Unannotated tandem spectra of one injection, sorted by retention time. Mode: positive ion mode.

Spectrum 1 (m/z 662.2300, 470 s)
215.093 100
265.108 64
207.065 30
421.151 13
149.025 10
266.106 5
216.099 5

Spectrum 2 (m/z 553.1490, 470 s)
453.118 100
265.110 30
453.139 21
454.128 19
101.062 17
305.107 15
480.281 14
454.108 11
454.145 8
514.270 7
329.105 6
306.103 6
207.066 5
299.147 5
513.222 5
241.131 5
101.067 4
134.100 4
389.257 4
409.187 4
535.208 4
513.194 4

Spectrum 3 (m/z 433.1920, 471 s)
375.220 100
185.044 67
283.180 60
156.048 59
348.156 58
209.086 44
214.073 41
126.029 37
187.106 36
334.132 36
311.083 35
365.729 35
375.236 34
386.146 34
398.227 32
139.079 28
261.085 28
305.229 28
375.258 28
163.114 27
335.215 27
265.144 26

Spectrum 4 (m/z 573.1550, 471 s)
265.112 100
327.128 86
425.167 48
207.069 37
339.138 21
453.123 19
267.114 18
349.115 18
381.197 16
221.092 16
305.096 16
149.020 15
131.070 14
324.173 13
515.309 12
149.031 11
323.663 11
315.177 10
328.123 10
381.181 10
295.122 10
533.286 10

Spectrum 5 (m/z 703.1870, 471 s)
703.198 100
265.101 3
620.909 3
410.766 3
662.293 2
265.112 2
251.083 2
522.216 2
193.045 2
149.027 2
503.176 2
316.228 1
251.101 1
513.710 1
229.119 1
665.506 1
425.224 1
463.161 1
480.660 1
663.189 1
349.189 1
534.147 1

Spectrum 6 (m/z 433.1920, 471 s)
310.091 100
187.116 83
205.974 79
169.045 78
205.121 77
351.105 60
319.246 59
155.027 58
306.227 58
214.084 51
133.066 49
169.163 49
121.044 48
372.195 48
415.252 48
139.079 44
271.134 44
317.124 44
323.157 44
220.921 42
334.167 41
227.976 39

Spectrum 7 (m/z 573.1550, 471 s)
207.064 100
265.107 43
381.177 39
425.161 35
265.122 31
454.129 31
149.019 31
327.134 29
149.027 26
441.023 26
327.122 22
305.155 20
117.093 19
381.191 19
259.113 18
511.738 18
426.163 18
224.079 17
429.711 17
201.121 16
533.312 16
207.076 16

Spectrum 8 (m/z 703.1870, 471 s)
251.091 100
645.156 84
265.105 53
265.130 50
207.063 42
149.022 39
197.106 39
453.121 36
149.030 36
643.297 34
230.057 32
609.242 32
229.057 31
479.248 30
479.129 30
252.098 28
553.220 28
606.773 27
695.498 24
341.237 23
399.199 23
503.366 23

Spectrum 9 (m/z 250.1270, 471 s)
221.120 100
208.113 51
221.133 47
235.136 45
220.120 20
149.038 15
117.074 12
140.925 11
234.125 10
222.130 8
89.042 8
127.018 8
131.096 8
105.068 7
220.107 7
207.111 6
222.121 6
209.146 5
162.049 5
97.063 4
163.048 4
234.137 4

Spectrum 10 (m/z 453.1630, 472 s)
289.118 100
319.125 16
413.206 8
393.842 7
413.240 6
290.116 6
207.061 6
396.187 5
295.080 5
265.111 5
227.101 5
354.172 4
169.051 4
202.100 4
278.208 4
273.183 4
171.137 4
109.104 4
123.041 4
259.103 4
316.266 4
346.112 4

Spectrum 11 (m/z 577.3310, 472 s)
505.336 100
559.323 56
545.810 43
159.049 24
536.285 23
391.702 21
543.214 21
473.714 19
543.243 18
504.732 17
538.218 17
434.467 16
503.180 16
514.360 16
100.113 16
441.915 16
537.326 16
289.143 15
307.118 15
307.128 15
400.249 15
423.205 15

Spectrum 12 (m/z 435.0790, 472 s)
287.092 100
247.092 60
121.077 28
189.058 26
93.071 24
229.047 23
199.119 22
323.182 22
187.127 20
299.096 19
417.256 19
273.169 18
320.275 18
377.228 18
288.201 17
250.227 16
335.237 16
161.069 15
377.209 15
111.114 15
261.304 15
229.130 14

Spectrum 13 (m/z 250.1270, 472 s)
221.122 100
208.110 57
149.050 47
235.129 41
235.142 33
236.141 25
222.125 24
234.127 21
158.112 13
114.033 9
177.073 9
220.118 9
191.075 9
206.111 9
140.960 8
121.111 8
79.062 8
235.154 7
220.110 7
121.094 7
151.003 7
175.062 7

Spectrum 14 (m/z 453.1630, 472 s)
289.118 100
319.112 16
204.158 12
207.064 10
290.116 9
311.846 8
413.233 8
215.115 8
354.115 7
251.153 7
381.704 7
383.216 7
133.070 7
375.257 6
199.112 6
171.143 6
288.170 6
211.138 5
332.160 5
177.053 5
211.071 5
237.107 5

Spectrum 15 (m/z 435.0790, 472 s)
247.097 100
287.096 72
347.190 39
247.109 38
107.054 36
191.071 27
161.059 22
207.065 21
369.081 21
418.237 20
319.249 19
359.028 19
378.228 19
244.139 18
197.045 17
201.173 17
353.224 17
394.210 16
303.161 15
351.186 15
121.040 14
125.096 14

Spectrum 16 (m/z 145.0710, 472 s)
105.071 100
129.068 68
115.055 53
130.076 48
105.076 34
128.059 30
79.054 20
129.075 20
91.054 16
117.071 14
127.059 13
98.014 12
128.069 11
106.076 10
131.082 10
143.088 9
127.050 8
103.056 8
128.049 6
106.083 5
91.061 5
116.060 5

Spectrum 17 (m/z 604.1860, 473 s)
413.125 100
207.066 90
355.085 13
208.075 11
149.025 10
277.074 10
149.034 10
215.092 9
414.141 8
569.188 8
414.129 7
569.151 6
422.150 6
189.063 6
157.054 5
574.192 5
247.112 5
492.788 5
410.144 5
421.161 5
563.428 5
441.265 4

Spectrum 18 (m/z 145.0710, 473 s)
105.071 100
129.068 75
130.077 65
115.054 64
103.055 52
128.064 50
116.061 26
131.081 22
105.081 21
77.040 20
115.049 18
117.065 17
129.082 15
104.057 11
127.056 11
65.039 11
117.072 9
126.048 9
91.058 9
130.086 9
143.087 8
106.073 7

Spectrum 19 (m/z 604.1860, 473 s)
413.124 100
207.064 84
414.131 36
207.075 27
215.091 24
277.076 21
208.069 18
413.141 17
149.023 17
355.077 16
265.106 12
569.158 11
149.030 10
189.058 8
355.092 8
587.268 7
335.112 7
362.163 7
322.169 6
157.053 6
275.159 5
421.158 5

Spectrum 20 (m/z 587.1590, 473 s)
207.069 100
149.025 23
413.135 19
413.121 12
208.069 12
355.083 12
157.050 12
414.128 10
356.092 6
215.097 6
355.096 6
197.175 5
414.140 5
265.110 5
149.034 4
146.101 4
541.182 4
189.055 3
87.045 3
439.235 3
189.065 3
405.129 3

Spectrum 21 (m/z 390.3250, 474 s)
284.298 100
285.298 9
328.322 9
372.349 8
256.151 8
239.042 6
177.059 5
372.367 4
271.163 4
331.280 4
288.100 4
344.281 4
180.105 4
285.321 4
319.194 3
281.245 3
363.182 3
184.122 3
307.128 3
330.290 3

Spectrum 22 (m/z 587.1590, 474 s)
207.067 100
413.123 34
149.027 31
355.084 24
414.114 6
215.088 6
414.138 6
208.065 5
215.099 5
356.094 5
421.162 4
541.259 4
216.097 3
233.086 3
278.084 3

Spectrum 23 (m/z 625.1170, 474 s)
509.227 100
431.122 95
362.189 89
325.150 70
374.163 65
502.223 65
417.437 64
212.134 62
266.105 56
471.189 54
451.085 52
543.781 52
365.200 49
585.163 49
584.230 48
546.324 46
265.102 44
491.228 44
531.076 44
551.254 44
226.127 43
411.139 43

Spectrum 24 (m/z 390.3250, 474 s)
284.294 100
328.329 34
285.303 25
328.320 24
372.345 14
353.176 13
373.240 13
241.200 13
328.301 12
284.261 11
292.202 11
284.124 11
289.233 11
329.326 10
261.122 10
168.027 8
228.239 8
135.124 8
265.200 7
275.129 7
329.242 7
279.090 7

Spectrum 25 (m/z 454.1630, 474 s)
336.088 100
230.118 54
149.023 36
207.063 30
288.158 26
413.207 16
230.130 15
100.117 15
288.178 13
409.074 13
254.217 12
337.087 11
230.107 11
231.127 10
158.095 7
100.080 7
235.177 6
256.086 6
295.203 6
409.141 5
291.149 5
123.087 5

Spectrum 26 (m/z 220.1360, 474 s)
108.079 100
206.100 58
93.058 53
147.118 41
178.077 37
91.054 33
92.052 31
94.058 28
96.957 28
109.085 27
205.085 26
145.062 26
134.097 24
105.065 23
115.047 23
108.072 20
205.068 20
115.060 19
204.088 19
179.076 18
105.072 17
108.088 17

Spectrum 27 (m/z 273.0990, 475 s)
172.938 100
191.115 85
191.088 74
121.028 43
160.057 42
179.102 39
208.135 38
220.041 33
201.076 32
145.104 30
185.104 30
121.085 28
241.107 28
245.123 27
253.058 27
92.965 26
130.057 26
161.061 24
246.186 24
83.084 23
130.164 23
175.139 23

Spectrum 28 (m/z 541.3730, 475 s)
117.092 100
495.272 24
340.175 21
291.044 19
467.270 19
59.052 18
263.143 18
500.255 17
223.151 16
149.031 15
363.142 15
425.219 15
289.266 14
541.373 14
413.167 13
338.678 13
355.074 13
171.138 12
191.110 12
234.150 12
499.284 12
209.114 12

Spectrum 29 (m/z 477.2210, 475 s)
111.086 100
186.056 93
213.072 82
409.182 77
149.025 76
395.245 73
437.238 72
439.918 72
177.032 71
222.058 65
213.083 65
242.103 63
391.185 63
170.066 59
252.088 56
311.172 56
301.115 55
392.183 53
437.144 53
437.224 51
209.151 48
118.055 45

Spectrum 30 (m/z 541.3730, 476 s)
117.090 100
514.260 51
277.073 49
336.166 45
180.106 39
468.257 37
175.132 33
339.297 32
492.277 31
118.098 30
279.157 26
523.280 26
244.100 26
339.661 24
482.192 23
198.002 22
410.245 22
101.106 21
501.336 21
215.090 19
292.144 19
309.115 19

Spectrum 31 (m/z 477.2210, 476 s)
213.076 100
419.318 64
392.175 62
434.295 62
436.207 61
247.233 50
149.019 46
207.071 46
460.251 46
409.181 43
184.114 38
294.326 36
289.199 35
177.112 33
261.208 32
288.117 31
287.218 30
372.266 30
377.177 30
389.297 30
203.151 29
225.073 29

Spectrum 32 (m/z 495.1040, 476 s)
229.047 100
207.067 63
395.077 54
171.002 26
436.363 15
450.070 15
396.073 13
294.282 12
196.112 12
129.100 11
101.058 10
395.096 9
230.057 9
449.272 8
81.073 8
318.280 8
433.334 8
478.086 7
149.018 7
437.291 7
310.035 6
197.047 6

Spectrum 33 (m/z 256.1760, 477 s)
238.157 100
199.137 86
185.118 80
186.131 47
208.111 34
209.010 33
213.148 32
225.076 30
203.079 24
184.111 21
85.108 20
225.066 20
212.141 20
175.008 18
186.117 18
222.131 18
226.167 18
240.112 18
212.154 17
158.105 17
186.108 17
241.102 17

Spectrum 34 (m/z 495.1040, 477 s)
229.047 100
395.074 84
207.068 70
171.007 36
396.083 32
149.025 29
410.199 23
224.150 16
455.084 16
298.186 16
310.109 15
395.122 13
208.065 12
186.132 10
149.035 10
285.226 10
478.257 10
435.226 9
205.100 9
283.174 9
287.161 9
245.121 9

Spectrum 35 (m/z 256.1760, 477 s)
238.163 100
213.154 50
199.137 45
240.103 30
185.121 29
170.104 28
212.139 27
123.121 24
240.089 20
230.113 19
128.050 19
95.055 17
225.076 16
179.082 16
141.074 15
225.065 15
210.132 15
110.110 14
256.173 14
107.094 14
143.085 14
173.093 14

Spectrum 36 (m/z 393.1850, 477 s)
194.115 100
107.068 45
94.060 40
352.178 24
293.156 23
145.103 19
193.126 19
227.190 18
191.078 17
185.136 17
293.146 17
210.040 16
215.144 16
133.085 16
353.193 16
283.248 16
109.069 15
278.205 15
312.167 14
195.127 14
123.049 14
358.296 12

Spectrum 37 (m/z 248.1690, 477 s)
167.040 100
218.107 56
119.089 56
231.110 54
120.089 46
156.077 44
231.126 44
161.114 44
220.171 40
142.083 38
143.089 34
248.167 33
131.089 32
160.138 31
134.073 29
107.089 28
128.042 26
128.070 26
216.094 25
109.066 24
187.147 24
189.063 24

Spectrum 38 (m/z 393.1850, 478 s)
194.114 100
170.018 93
353.187 64
173.133 56
195.118 56
95.091 55
208.096 48
245.156 46
129.019 42
223.150 40
254.213 37
316.304 29
180.094 28
229.186 27
140.005 26
205.123 26
143.086 25
281.086 25
189.164 23
290.831 23
249.141 21
292.156 21

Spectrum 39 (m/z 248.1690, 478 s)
233.119 100
128.065 68
129.068 66
147.106 66
91.057 64
235.132 57
166.027 54
190.095 53
121.026 49
134.096 49
135.087 46
159.116 44
189.175 44
204.186 44
107.083 41
130.006 41
81.072 40
95.020 38
204.148 38
125.091 37
131.056 37
131.082 37

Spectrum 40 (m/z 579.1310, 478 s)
207.065 100
149.024 63
413.136 22
413.119 17
355.082 15
208.070 9
356.086 4
150.036 3
561.152 3
189.060 3
414.147 3

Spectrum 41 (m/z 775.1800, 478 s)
775.185 100
740.512 3
609.141 2
749.175 2
758.304 2
730.335 2
609.170 2
641.350 2
207.061 2
382.195 2
573.902 2
208.062 2
684.267 2
493.274 2
476.203 2
662.844 2
650.370 2
267.107 2
699.288 2
720.405 2
605.988 1
694.173 1

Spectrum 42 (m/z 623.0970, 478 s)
207.066 100
229.050 55
230.055 23
435.109 20
149.029 17
457.084 14
161.103 14
149.020 12
436.115 12
396.197 9
251.125 8
372.843 7
227.105 7
587.290 7
529.799 6
538.751 6
465.273 6
489.278 5
269.148 5
565.047 5
602.820 5
605.304 5

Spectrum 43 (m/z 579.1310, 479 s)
207.066 100
149.023 41
413.126 24
149.029 12
355.084 11
208.073 5
189.056 5
413.147 4

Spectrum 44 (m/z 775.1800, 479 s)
775.189 100
730.209 8
411.202 8
425.251 6
239.151 5
243.221 5
610.170 3
765.924 3
740.931 3
714.998 3
395.160 3
731.845 3
541.225 2
609.360 2
463.243 2
470.741 2
384.414 2
734.949 2
431.034 2
572.825 2
579.290 2
726.426 2

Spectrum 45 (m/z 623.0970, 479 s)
207.068 100
229.048 55
457.096 37
435.118 26
149.024 24
230.052 19
450.247 13
466.344 13
229.067 10
417.072 9
171.018 9
457.078 9
417.057 9
436.106 9
487.145 8
606.296 8
298.082 8
535.305 8
406.096 7
433.210 7
326.197 6
388.232 6

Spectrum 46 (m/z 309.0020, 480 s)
175.116 100
160.032 79
167.133 79
249.152 74
292.217 68
207.142 66
135.042 58
241.123 57
143.087 55
228.241 53
93.033 49
169.036 47
240.121 47
268.163 47
160.111 45
248.176 45
144.089 43
177.127 43
201.109 43
249.131 43
105.073 41
121.101 41

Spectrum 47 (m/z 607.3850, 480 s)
600.329 100
317.214 75
417.235 63
426.741 55
380.184 54
169.055 53
470.750 52
221.145 50
590.364 47
192.139 46
297.168 45
515.222 45
345.257 42
216.114 41
235.185 41
319.206 41
413.057 40
299.137 39
547.034 38
412.226 37
247.099 36
458.030 35

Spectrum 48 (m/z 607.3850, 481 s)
344.730 100
85.103 93
249.116 90
426.273 90
421.708 81
207.074 76
153.052 73
468.278 73
566.285 73
258.208 71
112.110 68
302.116 68
362.182 68
564.341 68
261.138 67
319.153 66
534.270 63
323.133 61
337.247 61
546.083 61
261.147 60
105.066 59

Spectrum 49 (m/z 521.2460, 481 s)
177.115 100
419.101 95
239.134 73
512.767 66
464.214 61
438.982 49
453.171 42
463.135 40
461.276 39
509.298 38
141.016 37
478.318 36
422.173 35
270.038 33
512.240 33
150.068 32
297.171 31
229.158 30
295.234 29
481.198 29
99.079 28
162.043 26

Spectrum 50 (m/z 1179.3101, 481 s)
601.139 100
602.133 45
849.725 28
1130.524 13
911.105 10
833.146 9
1121.435 8
413.123 7
411.208 7
777.237 7
1069.683 7
1158.419 7
1162.540 7
903.868 6
684.736 6
1028.990 6
207.066 6
1163.312 5
617.111 5
808.156 5
1089.675 5
1117.266 5

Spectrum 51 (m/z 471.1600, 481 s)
351.143 100
307.153 55
471.158 37
207.062 18
306.200 15
411.196 12
307.165 12
384.137 9
149.095 7
323.190 7
274.077 6
352.143 6
428.783 6
149.021 6
430.219 5
266.110 5
149.028 5
344.272 5
430.261 4
437.286 4
454.168 4
172.009 4

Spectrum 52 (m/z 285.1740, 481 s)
226.255 100
171.119 92
244.196 90
138.952 87
279.129 75
209.153 73
133.102 71
167.089 71
163.113 67
213.157 65
83.083 63
95.090 58
242.200 58
105.077 54
111.010 54
186.128 54
157.096 52
167.109 52
245.113 52
254.103 52
269.125 52
107.083 50

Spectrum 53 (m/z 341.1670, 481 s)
139.003 100
111.007 17
157.019 16
260.135 9
215.082 5
140.009 3
232.132 3

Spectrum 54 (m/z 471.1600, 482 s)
351.145 100
351.134 44
471.154 28
307.155 26
411.205 24
427.219 13
277.185 12
411.180 11
352.150 10
413.225 9
369.149 9
207.069 9
248.094 9
456.226 8
189.059 8
206.115 7
412.211 7
220.145 7
206.051 6
306.205 6
327.143 6
410.347 6

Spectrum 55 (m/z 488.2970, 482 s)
100.113 100
243.039 15
471.419 7
294.169 7
413.128 6
83.082 6
84.051 5
355.084 5
93.074 5
261.044 5
242.044 4
327.278 4
365.144 4
445.162 4
147.083 4
247.137 4
225.027 4
304.075 4
367.137 4
373.158 4
386.052 4
163.117 4

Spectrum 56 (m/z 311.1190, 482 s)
205.124 100
177.125 63
177.134 51
121.103 37
135.086 24
159.120 20
149.101 19
121.075 18
149.133 17
135.056 15
149.092 14
150.139 14
135.117 14
135.079 13
159.110 12
144.097 12
187.109 12
214.087 12
159.080 12
119.086 11
195.138 11
122.119 10

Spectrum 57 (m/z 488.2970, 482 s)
100.112 100
265.157 33
460.282 23
162.063 19
182.083 17
101.115 14
253.105 14
221.191 13
243.031 13
261.114 13
402.222 13
148.122 12
171.118 12
445.287 12
309.134 11
390.786 10
431.381 10
180.110 9
209.118 9
85.026 9
320.199 9
389.151 9

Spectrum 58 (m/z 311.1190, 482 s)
177.129 100
205.122 25
178.137 18
135.081 16
159.115 14
206.131 13
205.129 13
119.086 9
121.102 9
121.066 9
159.126 8
131.086 8
149.133 8
113.058 7
107.088 6
242.120 6
135.117 5
119.080 5
149.095 5
93.077 5
133.103 5
93.069 4

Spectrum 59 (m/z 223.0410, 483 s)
97.968 100
208.105 49
107.086 26
105.074 22
108.089 14
123.123 13
161.029 13
125.082 12
166.067 12
209.082 11
149.103 11
97.103 10
161.039 10
95.089 9
154.084 9
132.074 9
152.062 9
158.098 9
100.934 8
121.102 8
122.106 8
179.036 8

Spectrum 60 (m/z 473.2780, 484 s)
268.264 100
206.046 80
335.303 24
269.266 13
336.309 4
207.049 3

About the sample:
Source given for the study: cover crops
Preparation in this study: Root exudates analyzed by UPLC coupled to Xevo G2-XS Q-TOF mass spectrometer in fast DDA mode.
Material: root exudate
Project: CoverCrop RootExudates LCMS/MS DDA
